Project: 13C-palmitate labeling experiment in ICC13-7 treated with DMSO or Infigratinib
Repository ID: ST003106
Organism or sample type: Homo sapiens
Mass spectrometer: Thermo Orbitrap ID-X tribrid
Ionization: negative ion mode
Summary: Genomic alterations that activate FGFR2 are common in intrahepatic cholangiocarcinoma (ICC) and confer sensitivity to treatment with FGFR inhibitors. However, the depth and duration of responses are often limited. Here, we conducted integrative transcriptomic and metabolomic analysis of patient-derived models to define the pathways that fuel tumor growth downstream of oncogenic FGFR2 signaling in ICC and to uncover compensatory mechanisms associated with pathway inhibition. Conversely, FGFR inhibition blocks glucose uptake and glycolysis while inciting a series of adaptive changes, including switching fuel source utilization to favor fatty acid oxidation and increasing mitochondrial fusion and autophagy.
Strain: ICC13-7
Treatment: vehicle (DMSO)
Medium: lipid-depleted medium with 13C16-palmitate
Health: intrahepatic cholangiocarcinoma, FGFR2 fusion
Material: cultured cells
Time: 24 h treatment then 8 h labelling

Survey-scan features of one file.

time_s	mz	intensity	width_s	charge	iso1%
68	188.939	7.3e5	7	1	2
68	101.981	2.7e5	4	-	-
68	115.921	1.6e5	7	1	2
68	119.947	1.2e5	4	1	5
69	166.957	3.1e5	7	1	1
69	100.986	1.9e5	7	1	5
69	188.939	1.8e5	10	1	9
69	141.924	1.7e5	10	-	-
69	167.932	1.6e5	7	-	-
69	135.895	1.6e5	9	-	-
69	144.975	1.4e5	9	-	-
71	100.986	6.6e5	23	1	1
71	136.892	5.1e5	5	-	-
71	175.043	4.7e5	7	-	-
71	114.934	1.4e5	7	-	-
71	141.924	1.3e5	5	-	-
71	135.945	1.2e5	10	-	-
73	76.970	9.7e5	10	-	-
73	117.929	3.2e5	10	-	-
74	134.895	1.5e6	7	1	0
75	84.951	7.8e5	22	-	-
75	117.929	3.2e5	8	-	-
75	122.968	2.0e5	7	-	-
76	116.928	1.2e6	5	-	-
76	146.966	8.2e5	10	-	-
76	134.895	7.7e5	10	-	-
76	161.914	3.6e5	7	-	-
76	141.924	1.5e5	7	-	-
76	117.929	1.4e5	5	-	-
78	84.951	6.2e5	10	-	-
78	136.892	5.7e5	7	-	-
79	146.966	4.1e5	9	-	-
79	117.929	3.9e5	7	-	-
79	141.924	1.9e5	5	-	-
80	134.895	1.6e6	7	-	-
80	82.954	1.6e6	17	-	-
80	212.075	5.6e5	17	-	-
81	134.895	9.7e5	7	1	11
81	175.043	6.7e5	10	-	-
81	146.966	5.8e5	6	-	-
